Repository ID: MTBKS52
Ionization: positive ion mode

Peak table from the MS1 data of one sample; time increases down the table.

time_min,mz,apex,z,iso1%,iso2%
0.06,145.932,1.9e1,-,-,-
0.08,142.968,1.9e1,-,-,-
0.10,139.965,1.3e1,-,-,-
0.11,158.967,5.3e1,-,-,-
0.11,118.941,8.8e0,-,-,-
0.14,139.968,1.3e1,-,-,-
0.18,201.014,1.5e1,-,-,-
0.18,241.889,1.0e1,-,-,-
0.21,113.965,3.7e1,-,-,-
0.22,107.952,8.1e0,-,-,-
0.23,142.968,1.5e1,-,-,-
0.25,139.968,1.3e1,-,-,-
0.26,149.959,8.1e0,-,-,-
0.28,112.962,8.1e0,-,-,-
0.30,118.946,1.0e1,-,-,-
0.30,262.862,9.0e0,-,-,-
0.31,114.969,1.0e1,-,-,-
0.32,186.963,2.6e1,-,-,-
0.34,258.894,8.6e0,-,-,-
0.36,142.969,1.6e1,-,-,-
0.36,107.962,8.1e0,-,-,-
0.37,241.890,1.2e1,-,-,-
0.40,118.950,1.2e1,-,-,-
0.42,111.030,8.1e0,-,-,-
0.45,182.972,1.6e1,-,-,-
0.46,143.965,3.9e1,-,-,-
0.46,130.968,2.4e1,-,-,-
0.46,114.976,1.2e1,-,-,-
0.47,117.938,2.2e1,-,-,-
0.49,135.946,1.9e1,-,-,-
0.50,145.928,1.4e1,-,-,-
0.51,158.964,5.5e1,-,-,-
0.54,159.964,8.1e0,-,-,-
0.55,128.956,3.5e1,-,-,-
0.56,139.969,1.9e1,-,-,-
0.57,155.006,2.7e1,-,-,-
0.60,258.890,9.4e0,-,-,-
0.61,158.967,5.1e1,-,-,-
0.61,241.889,1.1e1,-,-,-
0.61,118.945,1.1e1,-,-,-
0.63,117.941,2.1e1,-,-,-
0.63,160.990,1.1e1,-,-,-
0.64,185.990,1.8e1,-,-,-
0.68,129.145,2.4e1,-,-,-
0.70,300.911,6.1e1,-,-,-
0.70,242.006,3.5e1,-,-,-
0.70,470.914,2.6e1,-,-,-
0.70,647.822,1.5e1,-,-,-
0.71,100.028,6.0e1,-,-,-
0.71,450.907,5.9e1,-,-,-
0.71,483.858,5.4e1,-,-,-
0.71,842.835,3.8e1,-,-,-
0.71,568.856,3.6e1,-,-,-
0.71,297.947,3.3e1,-,-,-
0.71,1014.757,3.3e1,-,-,-
0.71,816.795,2.9e1,-,-,-
0.71,153.037,2.7e1,-,-,-
0.71,501.896,2.1e1,-,-,-
0.72,871.812,6.2e1,1,84,56
0.72,899.794,6.0e1,1,71,-
0.72,117.951,5.7e1,-,-,-
0.72,728.847,4.8e1,-,-,-
0.72,133.004,3.9e1,-,-,-
0.72,867.855,3.7e1,-,-,-
0.72,712.803,3.4e1,-,-,-
0.72,616.856,3.4e1,-,-,-
0.72,185.963,3.4e1,-,-,-
0.72,729.842,3.3e1,-,-,-
0.72,588.822,3.0e1,-,-,-
0.72,941.779,2.9e1,-,-,-
0.72,153.041,2.9e1,-,-,-
0.72,637.822,2.8e1,-,-,-
0.72,680.833,2.7e1,-,-,-
0.72,943.304,2.6e1,-,-,-
0.73,497.909,6.3e1,-,-,-
0.73,285.902,5.4e1,-,-,-
0.73,110.313,5.3e1,-,-,-
0.73,171.071,5.1e1,-,-,-
0.73,152.043,4.1e1,-,-,-
0.73,115.992,3.5e1,-,-,-
0.73,697.878,2.7e1,-,-,-
0.73,485.850,2.6e1,-,-,-
0.73,512.813,2.6e1,-,-,-
0.73,1043.756,2.2e1,-,-,-
0.73,769.835,2.1e1,-,-,-
0.73,756.327,1.9e1,-,-,-
0.73,145.946,1.8e1,-,-,-
0.74,442.880,6.0e1,-,-,-
0.74,481.859,6.0e1,-,-,-
0.74,784.820,5.4e1,-,-,-
0.74,330.863,4.9e1,-,-,-
0.74,841.822,3.9e1,-,-,-
0.74,567.849,3.4e1,-,-,-
0.74,897.787,2.9e1,-,-,-
0.74,931.765,2.5e1,-,-,-
0.74,227.995,2.4e1,-,-,-
0.74,190.102,2.2e1,-,-,-
0.74,857.790,2.0e1,-,-,-
0.74,986.789,3.6e1,-,-,-
0.74,725.863,3.1e1,-,-,-
0.74,902.795,2.7e1,-,-,-
0.76,586.802,4.4e1,-,-,-
0.85,134.049,5.8e1,-,-,-
0.85,261.930,5.4e1,-,-,-
0.87,279.051,2.1e1,-,-,-
0.88,502.822,2.7e1,-,-,-
0.88,221.031,2.7e1,-,-,-
0.89,343.081,2.4e1,-,-,-
0.90,513.125,5.1e1,-,-,-
0.90,203.059,4.5e1,-,-,-
0.90,305.829,3.1e1,-,-,-
0.92,129.061,3.7e1,-,-,-
0.92,304.152,1.7e1,-,-,-
0.93,111.045,4.5e1,-,-,-
0.96,115.044,4.2e1,-,-,-
0.96,189.041,3.5e1,-,-,-
0.96,689.201,6.1e1,-,-,-
0.96,1650.517,2.2e1,-,-,-
0.97,677.187,5.7e1,-,-,-
0.97,109.031,4.9e1,-,-,-
0.97,869.258,3.8e1,-,-,-
0.97,1380.442,2.6e1,-,-,-
0.97,184.074,2.3e1,-,-,-
0.97,1461.439,1.8e1,-,-,-
0.98,1227.361,5.1e1,1,62,-
0.98,1660.022,4.6e1,-,-,-
0.98,1831.082,3.8e1,-,-,-
0.98,115.039,3.7e1,-,-,-
0.98,1912.614,3.1e1,-,-,-
0.98,1552.002,2.9e1,-,-,-
0.98,184.080,2.4e1,-,-,-
0.98,1054.301,2.3e1,-,-,-
0.98,715.135,2.2e1,-,-,-
0.98,1913.069,1.9e1,-,-,-
0.98,1290.403,1.3e1,-,-,-
0.99,631.148,5.0e1,-,-,-
0.99,783.207,4.9e1,-,-,-
0.99,712.199,4.5e1,-,-,-
0.99,175.118,4.0e1,-,-,-
0.99,1570.472,3.9e1,-,-,-
0.99,448.175,3.7e1,-,-,-
0.99,157.022,3.5e1,-,-,-
0.99,883.239,2.9e1,-,-,-
0.99,204.092,2.7e1,-,-,-
0.99,143.037,1.5e1,-,-,-
1.00,739.146,5.5e1,-,-,-
1.00,1067.334,5.5e1,-,-,-
1.00,475.178,3.0e1,-,-,-
1.00,726.205,2.7e1,-,-,-
1.00,414.051,2.5e1,-,-,-
1.01,525.671,6.2e1,-,-,-
1.01,354.107,4.7e1,-,-,-
1.01,775.131,2.6e1,-,-,-
1.01,776.110,6.1e1,-,-,-
1.01,807.189,2.0e1,-,-,-
1.02,799.125,5.3e1,-,-,-
1.02,689.127,5.1e1,-,-,-
1.02,706.122,4.9e1,-,-,-
1.02,509.030,4.7e1,-,-,-
1.02,687.037,4.6e1,-,-,-
1.03,1085.186,4.8e1,-,-,-
1.03,649.085,4.4e1,-,-,-
1.03,400.964,3.9e1,-,-,-
1.03,744.091,3.9e1,-,-,-
1.03,805.181,2.9e1,-,-,-
1.03,577.104,1.8e1,-,-,-
1.04,210.944,4.1e1,-,-,-
1.04,690.145,2.2e1,-,-,-
1.04,861.123,2.2e1,-,-,-
1.05,138.061,3.2e1,-,-,-
1.07,138.057,2.9e1,-,-,-
1.07,554.054,1.9e1,-,-,-
1.07,213.017,1.6e1,-,-,-
1.07,123.059,4.0e1,-,-,-
1.07,465.072,2.2e1,-,-,-
1.07,175.123,1.7e1,-,-,-
1.07,128.039,1.6e1,-,-,-
1.07,105.112,1.2e1,-,-,-
1.08,172.989,4.1e1,-,-,-
1.08,134.046,2.8e1,-,-,-
1.09,111.048,2.2e1,-,-,-
1.09,115.041,1.8e1,-,-,-
1.09,331.050,1.5e1,-,-,-
1.09,739.156,1.2e1,-,-,-
1.09,333.976,1.1e1,-,-,-
1.10,321.969,5.4e1,-,-,-
1.10,150.080,4.6e1,-,-,-
1.10,396.037,3.6e1,-,-,-
1.10,128.074,3.0e1,-,-,-
1.10,134.049,2.5e1,-,-,-
1.10,511.976,1.8e1,-,-,-
1.10,324.015,1.1e1,-,-,-
1.11,322.976,4.7e1,-,-,-
1.11,368.015,2.1e1,-,-,-
1.11,218.111,2.1e1,-,-,-
1.11,859.092,2.0e1,-,-,-
1.11,106.054,1.7e1,-,-,-
1.12,278.120,2.7e1,-,-,-
1.12,102.058,2.0e1,-,-,-
1.13,495.018,2.1e1,-,-,-
